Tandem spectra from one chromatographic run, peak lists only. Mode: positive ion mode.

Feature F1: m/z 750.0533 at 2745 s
201.1330 | 33%
325.8690 | 52%
356.9120 | 34%
397.4901 | 40%
441.8490 | 33%
498.4790 | 34%
510.3491 | 41%
538.7841 | 45%
566.0160 | 34%
569.1160 | 33%
582.0000 | 36%
620.8680 | 94%
626.5201 | 100%
644.0981 | 45%

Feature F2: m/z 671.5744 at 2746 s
303.1950 | 32%
304.3191 | 36%
305.2240 | 100%
381.7520 | 37%
423.9380 | 68%
465.7271 | 27%
480.7980 | 21%
507.8850 | 45%
513.3511 | 23%
522.8791 | 58%
538.4580 | 19%
549.7170 | 19%
550.0820 | 76%
563.8630 | 28%

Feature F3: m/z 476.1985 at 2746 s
102.0590 | 37%
142.0531 | 100%
168.1050 | 31%
169.0711 | 35%
202.0930 | 38%
228.0751 | 42%
239.1060 | 47%
240.1881 | 45%
241.1750 | 32%
298.2101 | 41%
299.8721 | 32%
301.9021 | 48%
372.1410 | 74%
461.2740 | 33%

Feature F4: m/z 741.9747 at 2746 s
183.9871 | 100%
285.2400 | 20%
355.0540 | 29%
451.9740 | 38%
466.8141 | 26%
467.4630 | 21%
493.9570 | 39%
495.4751 | 21%
507.9050 | 33%
508.9840 | 33%
536.0480 | 44%
562.9670 | 30%
617.6920 | 42%
618.0311 | 28%

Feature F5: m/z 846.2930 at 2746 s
90.9800 | 22%
123.1101 | 19%
148.9760 | 20%
166.9980 | 19%
221.1951 | 45%
225.0280 | 67%
239.0020 | 100%
286.1000 | 19%
295.2460 | 23%
298.9810 | 69%
369.0800 | 41%
521.7310 | 18%
540.0071 | 19%
547.4771 | 32%

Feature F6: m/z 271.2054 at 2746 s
56.9311 | 87%
69.0130 | 51%
70.9930 | 33%
81.0510 | 34%
88.0820 | 72%
97.0690 | 26%
99.1360 | 24%
130.0420 | 65%
142.0611 | 100%
147.0311 | 35%
197.1010 | 22%
225.1710 | 28%
229.0590 | 38%
253.0691 | 30%

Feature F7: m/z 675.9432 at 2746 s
147.0190 | 12%
355.8620 | 29%
369.3720 | 84%
383.8210 | 69%
398.4690 | 14%
398.8550 | 21%
426.0320 | 29%
440.8650 | 29%
467.8590 | 73%
482.8030 | 33%
509.9951 | 78%
524.8561 | 39%
552.0430 | 100%
584.0120 | 16%

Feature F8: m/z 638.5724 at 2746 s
135.0110 | 17%
339.3321 | 100%
358.6620 | 15%
402.7650 | 27%
414.7841 | 16%
444.7860 | 26%
472.7910 | 13%
499.1440 | 21%
500.9880 | 21%
513.8190 | 19%
515.1240 | 23%
582.2801 | 34%
603.4530 | 59%
603.8351 | 28%

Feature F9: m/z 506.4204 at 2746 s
59.9430 | 3%
74.0561 | 6%
88.1210 | 100%
102.1161 | 12%
123.1500 | 2%
238.9071 | 3%
341.9521 | 3%
406.4141 | 2%
417.3260 | 3%
433.3850 | 3%
447.2250 | 3%
453.3870 | 4%
463.9171 | 2%
488.2470 | 5%

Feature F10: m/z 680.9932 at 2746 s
220.9920 | 27%
225.0930 | 35%
387.8380 | 47%
388.7130 | 88%
404.3900 | 23%
429.7730 | 22%
430.7640 | 61%
472.9010 | 69%
487.9320 | 32%
514.6870 | 53%
515.1010 | 45%
528.9490 | 36%
529.8500 | 60%
556.8901 | 100%

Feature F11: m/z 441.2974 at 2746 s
59.0070 | 3%
68.9560 | 3%
71.0860 | 4%
99.1080 | 100%
102.0980 | 13%
123.0240 | 3%
152.9650 | 3%
159.1250 | 4%
265.0620 | 4%
352.0551 | 37%
353.2041 | 3%
371.8020 | 3%
381.0510 | 4%
381.4070 | 6%

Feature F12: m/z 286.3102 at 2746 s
54.9470 | 19%
57.0000 | 100%
71.1040 | 35%
82.9790 | 26%
84.9710 | 24%
88.0820 | 22%
97.0260 | 38%
123.1570 | 17%
124.9550 | 22%
145.0500 | 25%
213.1291 | 14%
219.0651 | 14%
240.2810 | 14%
244.0190 | 22%

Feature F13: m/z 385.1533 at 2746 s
72.9751 | 18%
74.0660 | 18%
149.0380 | 23%
167.0040 | 24%
220.9020 | 19%
223.0010 | 44%
224.9810 | 58%
225.9710 | 28%
227.0490 | 100%
239.0520 | 22%
240.9570 | 46%
298.9221 | 21%
301.0120 | 33%
358.8011 | 57%

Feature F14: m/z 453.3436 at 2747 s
56.9330 | 4%
95.1121 | 7%
100.0900 | 8%
102.1180 | 17%
123.0371 | 4%
209.1960 | 12%
210.1451 | 25%
226.2061 | 11%
276.7210 | 6%
336.3000 | 26%
411.0380 | 8%
417.2700 | 5%
435.2860 | 100%
435.7740 | 8%

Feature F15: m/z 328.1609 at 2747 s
56.9840 | 5%
71.0460 | 5%
73.1070 | 12%
88.1010 | 5%
91.0770 | 10%
95.0740 | 4%
98.8820 | 15%
111.0891 | 4%
221.1181 | 77%
225.0870 | 43%
227.1331 | 4%
233.0140 | 4%
234.0261 | 4%
239.0270 | 100%

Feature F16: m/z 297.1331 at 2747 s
54.9491 | 33%
57.0110 | 28%
68.9751 | 17%
71.0410 | 15%
72.9520 | 30%
74.9830 | 13%
81.0640 | 19%
91.0241 | 19%
225.0050 | 42%
226.0150 | 17%
226.9700 | 100%
229.0710 | 18%
280.9880 | 14%
283.0940 | 25%

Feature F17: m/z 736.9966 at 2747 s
102.1260 | 67%
384.9250 | 29%
426.8370 | 47%
441.9170 | 23%
468.8260 | 43%
483.8661 | 49%
510.7180 | 52%
525.8910 | 41%
538.0840 | 39%
553.0350 | 72%
584.9161 | 33%
616.8940 | 24%
619.9941 | 38%
658.9310 | 100%

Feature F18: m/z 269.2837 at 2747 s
54.9321 | 29%
56.9680 | 6%
69.0000 | 4%
81.0520 | 4%
83.0300 | 4%
85.0320 | 2%
95.1270 | 3%
97.0070 | 2%
99.0770 | 100%
122.9620 | 1%
125.0871 | 4%
185.1560 | 1%
195.0330 | 2%
251.2500 | 1%

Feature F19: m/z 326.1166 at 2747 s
56.9530 | 13%
58.9601 | 34%
71.0391 | 7%
85.0220 | 5%
86.9360 | 4%
88.0390 | 10%
89.0620 | 6%
115.0371 | 5%
117.0491 | 5%
183.0210 | 13%
228.1990 | 4%
242.0180 | 100%
283.9880 | 6%
309.1580 | 4%

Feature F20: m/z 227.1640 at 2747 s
52.9360 | 2%
54.9001 | 100%
56.9830 | 3%
69.0441 | 3%
73.0250 | 24%
83.0151 | 61%
95.0971 | 2%
100.1260 | 5%
107.1280 | 2%
109.0460 | 2%
121.0690 | 2%
123.0410 | 2%
148.9511 | 1%
209.2211 | 2%

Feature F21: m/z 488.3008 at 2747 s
61.9210 | 4%
73.9961 | 100%
88.0760 | 10%
101.9870 | 13%
109.1130 | 4%
119.0630 | 66%
119.9030 | 6%
285.0570 | 5%
323.0100 | 4%
327.2680 | 38%
347.3440 | 11%
399.6981 | 4%
415.2570 | 4%
421.7330 | 6%

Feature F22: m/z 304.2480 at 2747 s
54.9960 | 8%
69.0250 | 42%
81.1151 | 7%
85.0301 | 5%
88.0570 | 7%
99.0971 | 29%
99.9950 | 5%
111.0530 | 100%
112.9830 | 18%
197.9031 | 6%
199.0910 | 6%
215.1860 | 14%
286.0681 | 8%
304.2440 | 16%

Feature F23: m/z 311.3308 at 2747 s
56.9350 | 15%
69.0320 | 4%
71.0240 | 3%
73.0480 | 18%
83.0371 | 6%
85.0570 | 4%
97.0920 | 6%
100.9891 | 4%
134.9070 | 3%
221.0300 | 88%
225.0400 | 55%
226.8950 | 6%
239.0571 | 100%
293.1780 | 4%

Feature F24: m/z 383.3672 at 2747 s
56.9720 | 12%
66.9390 | 6%
70.9890 | 7%
81.0080 | 9%
85.0330 | 8%
95.1060 | 8%
96.9870 | 7%
123.0671 | 9%
148.9630 | 5%
197.0130 | 24%
213.0370 | 14%
249.0100 | 7%
327.0410 | 48%
355.7250 | 100%

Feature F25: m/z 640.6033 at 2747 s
88.9581 | 12%
123.0440 | 15%
146.9760 | 10%
149.1730 | 10%
165.2160 | 10%
175.1850 | 16%
311.2560 | 9%
341.3400 | 17%
369.4460 | 100%
369.9021 | 14%
382.4341 | 8%
384.6570 | 9%
441.8400 | 11%
469.7270 | 11%

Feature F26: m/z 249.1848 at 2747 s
56.9910 | 65%
58.9930 | 67%
80.9911 | 71%
88.0170 | 56%
101.1150 | 51%
105.0881 | 34%
136.9380 | 32%
146.1491 | 28%
161.1700 | 44%
161.9800 | 48%
190.0361 | 33%
194.1190 | 49%
204.0461 | 89%
232.0860 | 100%

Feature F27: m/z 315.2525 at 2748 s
54.9680 | 30%
56.9641 | 42%
70.9950 | 38%
81.0350 | 41%
91.0201 | 55%
92.0261 | 36%
97.0050 | 20%
121.0800 | 63%
139.1110 | 100%
149.0340 | 49%
149.9821 | 19%
184.9751 | 34%
203.0380 | 82%
226.0701 | 47%

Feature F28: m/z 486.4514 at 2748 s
58.9860 | 30%
59.9831 | 100%
88.0940 | 15%
122.9340 | 2%
131.9970 | 2%
267.8241 | 2%
296.1541 | 3%
326.2350 | 2%
335.0510 | 3%
341.0780 | 3%
387.1521 | 4%
402.3600 | 4%
402.8201 | 8%
406.7990 | 3%

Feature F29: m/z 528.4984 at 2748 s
85.0751 | 6%
86.0040 | 8%
103.0780 | 24%
104.0601 | 54%
109.0350 | 2%
122.9100 | 2%
143.0981 | 3%
184.0110 | 100%
346.3460 | 3%
356.6781 | 2%
399.9940 | 2%
422.2420 | 2%
476.2940 | 3%
511.3521 | 18%

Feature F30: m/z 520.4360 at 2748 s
85.1111 | 6%
86.1081 | 5%
88.1251 | 17%
102.0990 | 100%
104.0731 | 55%
148.9900 | 4%
184.0511 | 89%
266.2900 | 5%
283.0331 | 4%
298.9651 | 6%
299.9870 | 6%
383.3401 | 7%
474.2151 | 7%
502.4601 | 8%

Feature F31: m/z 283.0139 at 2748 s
54.8911 | 10%
88.0660 | 38%
142.0670 | 100%

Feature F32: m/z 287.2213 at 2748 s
54.9790 | 16%
69.0800 | 38%
71.0240 | 17%
80.9570 | 27%
99.0051 | 100%
104.9680 | 26%
111.0780 | 44%
135.1480 | 27%
147.0040 | 19%
149.1000 | 17%
160.9890 | 34%
171.0651 | 15%
175.0850 | 31%
269.1510 | 39%

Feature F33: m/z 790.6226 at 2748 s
86.0940 | 6%
88.0100 | 2%
125.0561 | 2%
142.0501 | 5%
184.0990 | 100%
185.0081 | 21%
186.1860 | 9%
187.2371 | 2%
201.0561 | 3%
311.2500 | 2%
607.6170 | 3%
649.5710 | 2%
695.5500 | 2%
772.6540 | 3%

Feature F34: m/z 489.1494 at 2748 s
72.9971 | 14%
74.0430 | 56%
88.1051 | 14%
105.0150 | 61%
119.0991 | 11%
123.0120 | 58%
128.1431 | 10%
196.8220 | 11%
360.8700 | 11%
377.0180 | 21%
400.9950 | 36%
411.0951 | 100%
418.9901 | 25%
471.2580 | 17%

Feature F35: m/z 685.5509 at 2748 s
81.0990 | 10%
85.0790 | 6%
95.0621 | 9%
202.0541 | 5%
220.9161 | 6%
272.1341 | 8%
355.0621 | 8%
360.1110 | 7%
369.3381 | 6%
401.1000 | 6%
429.0570 | 13%
430.1310 | 8%
570.6170 | 100%
571.0720 | 18%

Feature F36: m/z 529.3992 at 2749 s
74.8971 | 2%
85.0430 | 7%
86.0421 | 5%
88.0800 | 3%
102.0340 | 100%
103.0851 | 25%
104.0801 | 65%
133.1220 | 1%
184.0780 | 85%
283.3040 | 3%
284.8430 | 4%
411.1851 | 3%
426.0920 | 5%
511.4290 | 14%

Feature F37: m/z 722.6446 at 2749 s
74.0250 | 100%
82.9061 | 4%
88.1080 | 14%
88.9380 | 6%
99.9851 | 3%
101.0460 | 3%
184.0380 | 11%
247.1710 | 3%
357.0090 | 4%
496.6600 | 4%
551.3141 | 8%
598.6091 | 12%
607.4320 | 6%
704.6810 | 6%

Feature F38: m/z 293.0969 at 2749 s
56.9631 | 12%
58.9380 | 14%
85.0501 | 6%
101.0800 | 88%
106.9940 | 5%
122.9930 | 100%
148.9700 | 34%
151.0351 | 5%
177.0420 | 6%
190.9451 | 4%
195.1080 | 5%
197.0220 | 15%
237.1250 | 6%
275.0630 | 5%

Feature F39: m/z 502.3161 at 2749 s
60.0120 | 5%
73.9881 | 14%
75.1100 | 2%
88.0580 | 100%
88.9811 | 3%
102.0481 | 4%
115.0420 | 3%
119.0611 | 13%
162.9480 | 3%
202.0960 | 2%
203.1880 | 4%
308.3070 | 6%
361.2690 | 3%
386.0840 | 2%

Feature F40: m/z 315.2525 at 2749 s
55.0061 | 73%
56.9580 | 46%
71.0310 | 100%
81.0120 | 63%
91.0681 | 40%
92.1101 | 45%
102.1290 | 55%
122.0790 | 37%
123.1551 | 46%
139.0750 | 99%
140.1140 | 86%
203.0740 | 88%
204.0301 | 52%
216.1641 | 88%

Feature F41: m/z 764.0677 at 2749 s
88.1180 | 100%
287.1351 | 12%
301.0760 | 15%
303.2440 | 10%
399.7570 | 10%
497.0061 | 13%
511.9661 | 15%
514.7670 | 13%
526.0411 | 9%
539.2620 | 12%
620.7650 | 10%
621.0830 | 21%
623.7090 | 13%
705.5710 | 19%

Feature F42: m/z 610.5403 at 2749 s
72.9200 | 10%
149.0580 | 7%
184.0691 | 7%
221.0210 | 16%
239.0691 | 13%
285.0510 | 26%
298.8220 | 16%
299.1830 | 13%
313.3780 | 9%
337.2241 | 8%
339.0790 | 7%
355.0721 | 100%
510.6730 | 10%
575.5870 | 13%

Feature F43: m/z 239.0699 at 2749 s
44.9330 | 35%
56.9510 | 28%
71.0411 | 10%
72.9491 | 29%
89.0840 | 33%
91.0490 | 43%
95.0920 | 17%
105.0630 | 22%
119.0591 | 10%
123.1390 | 10%
132.9691 | 11%
137.0660 | 10%
221.1091 | 53%
239.0690 | 100%

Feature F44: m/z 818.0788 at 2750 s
86.0360 | 13%
184.1110 | 100%
354.7891 | 16%
356.8470 | 19%
359.0500 | 12%
384.7590 | 31%
400.6681 | 17%
468.8970 | 21%
484.9230 | 18%
511.0020 | 13%
525.6631 | 19%
552.9100 | 38%
757.9330 | 20%
759.5480 | 15%

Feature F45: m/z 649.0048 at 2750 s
356.8230 | 69%
371.6600 | 27%
372.7161 | 34%
380.6671 | 34%
398.8670 | 39%
399.1690 | 29%
413.8351 | 48%
423.0170 | 25%
440.8680 | 88%
455.7860 | 27%
482.8970 | 36%
539.0031 | 36%
549.0140 | 100%
580.8231 | 27%

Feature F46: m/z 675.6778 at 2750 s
147.1730 | 16%
161.1190 | 8%
184.0100 | 20%
355.8970 | 11%
369.3630 | 100%
383.8380 | 28%
398.7510 | 25%
399.8580 | 12%
425.8580 | 35%
467.7841 | 32%
482.8370 | 14%
509.9680 | 40%
524.9270 | 25%
551.9850 | 55%

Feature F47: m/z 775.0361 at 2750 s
314.3600 | 59%
315.3330 | 100%
383.7660 | 8%
425.7701 | 20%
467.8680 | 17%
482.8141 | 8%
508.8421 | 6%
509.9431 | 31%
513.7820 | 10%
514.1070 | 9%
541.9230 | 17%
577.9271 | 18%
604.9581 | 17%
714.9330 | 13%

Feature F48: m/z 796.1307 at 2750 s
86.0770 | 4%
102.0930 | 100%
184.0320 | 30%
356.9361 | 3%
426.7891 | 3%
468.7220 | 4%
483.8570 | 4%
510.8920 | 4%
525.8190 | 7%
552.9670 | 19%
584.9470 | 3%
585.2820 | 4%
588.9590 | 3%
634.5461 | 4%

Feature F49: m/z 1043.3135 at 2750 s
356.6670 | 17%
384.7150 | 49%
401.0520 | 18%
426.8990 | 46%
441.9350 | 18%
468.7401 | 60%
509.8631 | 13%
510.9081 | 37%
520.8710 | 13%
525.8050 | 36%
551.9620 | 20%
552.9030 | 100%
584.8311 | 17%
698.9781 | 11%

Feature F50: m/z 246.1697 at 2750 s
54.9280 | 12%
69.0680 | 72%
73.0071 | 9%
83.0751 | 14%
97.0850 | 20%
99.0820 | 8%
111.1530 | 10%
115.0331 | 100%
145.0311 | 7%
159.8060 | 7%
160.9561 | 12%
161.8130 | 22%
163.0960 | 7%
218.2490 | 10%

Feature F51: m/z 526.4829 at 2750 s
89.0760 | 16%
100.1300 | 100%
102.0531 | 26%
133.1280 | 17%
184.1721 | 9%
327.1731 | 9%
372.6660 | 11%
375.7720 | 35%
399.7130 | 9%
400.7180 | 14%
401.0920 | 9%
442.9390 | 9%
476.3080 | 15%
484.9431 | 8%

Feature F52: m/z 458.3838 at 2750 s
56.9150 | 11%
88.0660 | 70%
127.1050 | 100%
139.0060 | 9%
152.9981 | 23%
180.9861 | 36%
185.1020 | 14%
199.0850 | 13%
202.2531 | 11%
202.9611 | 38%
308.2550 | 70%
315.1230 | 11%
397.9420 | 13%
440.3011 | 12%

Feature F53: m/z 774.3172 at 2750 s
184.0771 | 28%
315.3540 | 90%
384.8410 | 44%
426.7750 | 60%
468.7710 | 64%
483.9500 | 24%
510.9550 | 100%
514.7960 | 58%
526.9060 | 24%
542.9980 | 71%
578.9290 | 50%
591.9371 | 26%
606.0320 | 40%
715.9910 | 74%

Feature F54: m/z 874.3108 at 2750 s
121.1180 | 3%
137.0211 | 5%
183.9871 | 5%
212.2271 | 2%
239.1230 | 3%
265.3260 | 3%
314.3521 | 100%
314.9400 | 2%
575.5341 | 21%
576.4420 | 4%
577.5521 | 19%
601.6370 | 17%
603.5150 | 4%
641.6291 | 3%

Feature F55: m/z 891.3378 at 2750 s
104.0651 | 10%
121.0730 | 9%
299.0141 | 13%
314.3571 | 100%
398.7910 | 7%
464.5121 | 9%
507.6841 | 8%
511.0120 | 9%
521.9850 | 8%
619.6460 | 11%
623.4990 | 12%
747.5780 | 10%
806.5411 | 21%
874.2521 | 14%

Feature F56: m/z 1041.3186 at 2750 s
354.8900 | 35%
382.4451 | 23%
382.9220 | 50%
424.6911 | 41%
439.7450 | 18%
467.0940 | 19%
481.8990 | 42%
508.9011 | 55%
523.8850 | 32%
525.1780 | 21%
546.8461 | 19%
550.8430 | 100%
582.9120 | 21%
606.9651 | 21%

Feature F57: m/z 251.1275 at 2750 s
57.0281 | 13%
58.9831 | 100%
69.0180 | 3%
95.0590 | 9%
98.9510 | 20%
120.1151 | 6%
120.9640 | 3%
123.0670 | 3%
149.0450 | 25%
152.9360 | 8%
163.0450 | 3%
175.1270 | 3%
195.1340 | 3%
233.0660 | 10%

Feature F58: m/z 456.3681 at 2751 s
71.0080 | 29%
74.0191 | 100%
99.9581 | 23%
123.1130 | 17%
167.9360 | 16%
177.0250 | 16%
184.0891 | 17%
213.2121 | 18%
231.0500 | 30%
306.0901 | 28%
334.7180 | 17%
367.2740 | 15%
403.3291 | 25%
438.2991 | 27%

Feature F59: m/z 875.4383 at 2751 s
81.0810 | 15%
95.1020 | 17%
97.1070 | 13%
109.1210 | 11%
240.1510 | 7%
306.0240 | 18%
314.2500 | 21%
315.3030 | 31%
575.5610 | 55%
576.5740 | 100%
577.4540 | 27%
578.5361 | 72%
601.6040 | 35%
602.5850 | 62%

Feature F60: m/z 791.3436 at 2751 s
102.0860 | 37%
131.1420 | 4%
142.1070 | 5%
184.0770 | 100%
185.1151 | 17%
315.2460 | 16%
315.9671 | 13%
383.7190 | 4%
423.9590 | 4%
507.9220 | 4%
548.9820 | 5%
549.8710 | 9%
583.2020 | 4%
776.5630 | 6%

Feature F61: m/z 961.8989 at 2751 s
85.0541 | 12%
102.1410 | 100%
315.0851 | 12%
605.4761 | 13%
643.6400 | 11%
664.6360 | 16%
690.8120 | 12%
693.9990 | 12%
694.4180 | 12%
763.4171 | 17%
765.7640 | 15%
830.6780 | 13%
849.7980 | 22%
945.0670 | 13%

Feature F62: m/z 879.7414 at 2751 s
81.0070 | 7%
83.0991 | 12%
95.1270 | 13%
109.0871 | 10%
184.0141 | 30%
185.0570 | 10%
577.6140 | 64%
578.5740 | 80%
579.4661 | 64%
580.5701 | 85%
580.9770 | 15%
597.4300 | 7%
605.5941 | 39%
606.6401 | 100%

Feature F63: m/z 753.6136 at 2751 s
86.0320 | 2%
98.8801 | 1%
184.1221 | 100%
185.0470 | 32%
186.0620 | 14%
382.8871 | 2%
424.7130 | 1%
466.6950 | 2%
473.2211 | 1%
525.3541 | 1%
550.7070 | 2%
570.6110 | 9%
571.0010 | 2%

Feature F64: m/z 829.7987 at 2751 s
95.0781 | 8%
97.0380 | 3%
109.1240 | 3%
184.1780 | 16%
225.2211 | 3%
272.0601 | 3%
299.2050 | 2%
523.5411 | 30%
570.5320 | 100%
570.9460 | 9%
571.3390 | 2%
573.1891 | 2%
646.6130 | 6%
770.5140 | 3%

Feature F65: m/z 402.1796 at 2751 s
99.0110 | 100%
99.9641 | 34%
149.0611 | 23%
171.1420 | 28%
221.1260 | 25%
222.0500 | 41%
224.9830 | 59%
225.9570 | 86%
239.0860 | 38%
240.1050 | 65%
295.1600 | 24%
296.0291 | 68%
300.1480 | 39%
314.0681 | 23%

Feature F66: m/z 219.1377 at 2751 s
44.9570 | 8%
54.9090 | 11%
55.9540 | 4%
82.9920 | 8%
84.0580 | 8%
99.9960 | 100%
101.0460 | 8%
111.0201 | 16%
112.0050 | 23%
129.0310 | 6%
130.0580 | 4%
154.9990 | 10%
156.0060 | 26%
174.0800 | 13%

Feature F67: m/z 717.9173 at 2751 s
184.0251 | 30%
384.8630 | 44%
386.7621 | 79%
428.8101 | 82%
470.8260 | 59%
484.8620 | 31%
512.8441 | 100%
516.8400 | 41%
523.8051 | 28%
545.0120 | 32%
565.8380 | 30%
580.8231 | 32%
581.2100 | 33%
607.9641 | 63%

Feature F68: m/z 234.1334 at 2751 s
42.9660 | 8%
54.9451 | 19%
56.9510 | 11%
83.0300 | 20%
89.0010 | 13%
101.0111 | 16%
111.0711 | 68%
129.0390 | 10%
155.0800 | 83%
173.0180 | 100%
177.9780 | 14%
199.1070 | 10%
206.2331 | 9%
217.0680 | 90%

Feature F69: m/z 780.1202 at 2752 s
86.0590 | 13%
88.0841 | 59%
146.8830 | 19%
184.0840 | 100%
466.8250 | 9%
508.7130 | 9%
509.0591 | 9%
550.9771 | 18%
575.5950 | 11%
582.7470 | 18%
583.0560 | 18%
597.4920 | 82%
720.1191 | 8%
721.5101 | 29%

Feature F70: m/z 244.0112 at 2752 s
54.9530 | 100%
56.9270 | 3%
71.0020 | 3%
72.9491 | 26%
97.1351 | 5%
111.8941 | 4%
113.9601 | 3%
127.0490 | 3%
159.8671 | 16%
161.8921 | 3%
181.1540 | 3%
188.1441 | 5%
197.9181 | 4%
216.1111 | 12%

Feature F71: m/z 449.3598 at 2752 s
60.0760 | 44%
71.0000 | 43%
73.0780 | 29%
88.1240 | 46%
102.0201 | 100%
140.9770 | 84%
149.0840 | 30%
149.9730 | 22%
175.9130 | 36%
228.1940 | 21%
244.9900 | 28%
284.9340 | 60%
362.0081 | 24%
364.0310 | 22%

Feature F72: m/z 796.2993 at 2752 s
102.1090 | 74%
103.1260 | 2%
184.0970 | 100%
185.0111 | 4%
468.8990 | 3%
483.8400 | 3%
510.7141 | 3%
511.0340 | 5%
523.2930 | 5%
526.0201 | 3%
550.8030 | 3%
552.9670 | 14%
585.1550 | 7%
613.4620 | 4%

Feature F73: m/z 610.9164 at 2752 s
73.0041 | 20%
221.2740 | 18%
240.1770 | 17%
285.2080 | 12%
285.8730 | 17%
299.2650 | 19%
299.9540 | 16%
355.0381 | 83%
355.9731 | 100%
426.7880 | 30%
427.2220 | 17%
441.8751 | 14%
468.7840 | 21%
510.8570 | 28%

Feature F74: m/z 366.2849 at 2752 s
59.0250 | 54%
68.9701 | 22%
83.0880 | 17%
87.9851 | 70%
101.0810 | 100%
113.9760 | 17%
135.0450 | 17%
144.9820 | 21%
157.1100 | 46%
163.1440 | 23%
175.1111 | 22%
229.2030 | 17%
331.3130 | 17%
349.2510 | 20%

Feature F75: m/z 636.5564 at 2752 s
264.2751 | 29%
337.1800 | 50%
339.2961 | 51%
356.7990 | 35%
400.8670 | 30%
412.8351 | 30%
428.4911 | 37%
428.8541 | 39%
470.8191 | 100%
484.7480 | 45%
511.9710 | 25%
512.8710 | 40%
554.9930 | 27%
601.4711 | 82%

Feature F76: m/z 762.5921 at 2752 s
86.0531 | 4%
87.0350 | 2%
102.0920 | 1%
123.1390 | 1%
125.0130 | 1%
184.0211 | 100%
185.0421 | 31%
186.0831 | 11%

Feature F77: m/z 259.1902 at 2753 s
56.9970 | 70%
68.9740 | 44%
80.9591 | 38%
95.0550 | 39%
101.0491 | 47%
105.0940 | 46%
107.0220 | 51%
110.9941 | 51%
122.9860 | 100%
128.9540 | 44%
147.0310 | 69%
175.0270 | 58%
203.1870 | 61%
217.0361 | 53%

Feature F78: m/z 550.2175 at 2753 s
221.0650 | 3%
222.1750 | 4%
223.1010 | 5%
227.0030 | 3%
239.0720 | 7%
240.0200 | 5%
356.7490 | 36%
372.0070 | 6%
383.8560 | 3%
384.7130 | 100%
398.7831 | 4%
426.8580 | 60%
468.8191 | 35%
510.9050 | 15%

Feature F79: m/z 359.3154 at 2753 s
56.9430 | 9%
70.9971 | 5%
81.0380 | 6%
83.0421 | 4%
85.0400 | 7%
95.0740 | 4%
97.0790 | 3%
99.0680 | 100%
100.1281 | 40%
176.9510 | 4%
225.8940 | 4%
269.1730 | 6%
270.1000 | 14%
341.2371 | 6%

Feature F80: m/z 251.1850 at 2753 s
56.9840 | 58%
60.0280 | 39%
81.0901 | 22%
95.0920 | 26%
98.9100 | 19%
101.0680 | 37%
121.0780 | 23%
136.1391 | 17%
164.1190 | 22%
192.0010 | 25%
196.1460 | 81%
224.0791 | 30%
234.0750 | 92%
235.0460 | 100%

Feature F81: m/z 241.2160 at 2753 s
54.9610 | 82%
56.9280 | 100%
69.0400 | 74%
71.0150 | 46%
83.0490 | 67%
95.0580 | 42%
97.0850 | 80%
104.9391 | 62%
108.9990 | 41%
113.9990 | 38%
120.9941 | 40%
139.0951 | 45%
185.0050 | 49%
223.0680 | 62%

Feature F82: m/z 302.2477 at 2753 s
56.9870 | 3%
81.0330 | 3%
95.0560 | 3%
98.9260 | 100%
102.0471 | 5%
104.9490 | 3%
107.0380 | 2%
109.0761 | 4%
123.1030 | 3%
140.9870 | 9%
163.1800 | 4%
202.1421 | 4%
213.1171 | 18%
284.2190 | 4%

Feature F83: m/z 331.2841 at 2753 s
57.0480 | 20%
71.0630 | 11%
73.0371 | 8%
81.0430 | 16%
85.0060 | 13%
87.8720 | 7%
91.0580 | 13%
98.9881 | 100%
109.0530 | 9%
117.0940 | 9%
149.0150 | 9%
229.0321 | 10%
270.8441 | 8%
313.2151 | 19%

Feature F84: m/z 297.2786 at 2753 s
55.0030 | 24%
57.0300 | 31%
73.0340 | 22%
75.0621 | 12%
81.0311 | 14%
83.0290 | 12%
84.9750 | 12%
90.9840 | 22%
225.0571 | 36%
226.0390 | 13%
227.0510 | 100%
228.9770 | 16%
280.9850 | 11%
283.0161 | 15%

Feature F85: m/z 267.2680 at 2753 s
54.9130 | 16%
56.9731 | 100%
68.9810 | 28%
70.9341 | 15%
80.9921 | 20%
97.0191 | 22%
98.9790 | 30%
109.0201 | 29%
123.1150 | 26%
133.0370 | 16%
137.1250 | 18%
149.0650 | 16%
165.0690 | 24%
249.1241 | 17%

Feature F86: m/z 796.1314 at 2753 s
102.1070 | 100%
184.1021 | 17%
242.2210 | 7%
398.6931 | 9%
511.8470 | 8%
527.1711 | 7%
527.7830 | 13%
554.7490 | 12%
555.0750 | 21%
556.5291 | 7%
598.4241 | 10%
636.1880 | 9%
688.0660 | 7%
754.2590 | 13%

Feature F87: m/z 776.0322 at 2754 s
315.2751 | 25%
356.8110 | 28%
384.8590 | 44%
426.9700 | 32%
441.7720 | 23%
468.9560 | 91%
483.7820 | 39%
511.0260 | 100%
514.8220 | 58%
526.9660 | 34%
542.9691 | 69%
578.9150 | 62%
605.9670 | 49%
716.0370 | 75%

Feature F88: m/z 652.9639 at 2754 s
384.7740 | 7%
386.0300 | 16%
400.7161 | 11%
426.9001 | 8%
427.7661 | 26%
442.7960 | 11%
469.8961 | 34%
484.9820 | 22%
511.7721 | 23%
512.1021 | 16%
526.8880 | 28%
554.0421 | 100%
581.1631 | 7%
585.9700 | 29%

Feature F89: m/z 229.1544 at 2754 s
54.9701 | 6%
56.9810 | 3%
69.0510 | 12%
83.0880 | 2%
88.0161 | 4%
95.0891 | 2%
100.0991 | 100%
107.9670 | 3%
109.1320 | 2%
114.0430 | 10%
115.0490 | 6%
142.0710 | 3%
151.0950 | 5%
211.2330 | 2%

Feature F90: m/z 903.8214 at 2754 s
95.0120 | 6%
109.1341 | 8%
111.1500 | 6%
121.1471 | 5%
135.1140 | 7%
266.2560 | 5%
552.1420 | 5%
601.6080 | 6%
602.5210 | 16%
603.5800 | 47%
604.5240 | 100%
605.4720 | 7%
606.6321 | 9%
903.8231 | 10%

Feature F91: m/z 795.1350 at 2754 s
102.1180 | 100%
184.0280 | 35%
411.8170 | 7%
467.9200 | 12%
485.0720 | 7%
509.8130 | 7%
524.8651 | 5%
538.9810 | 10%
549.5360 | 7%
552.1050 | 12%
583.9370 | 6%
632.5740 | 5%
736.8720 | 5%
759.0480 | 10%

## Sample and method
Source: Homo sapiens
MS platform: Orbitrap Eclipse
Sample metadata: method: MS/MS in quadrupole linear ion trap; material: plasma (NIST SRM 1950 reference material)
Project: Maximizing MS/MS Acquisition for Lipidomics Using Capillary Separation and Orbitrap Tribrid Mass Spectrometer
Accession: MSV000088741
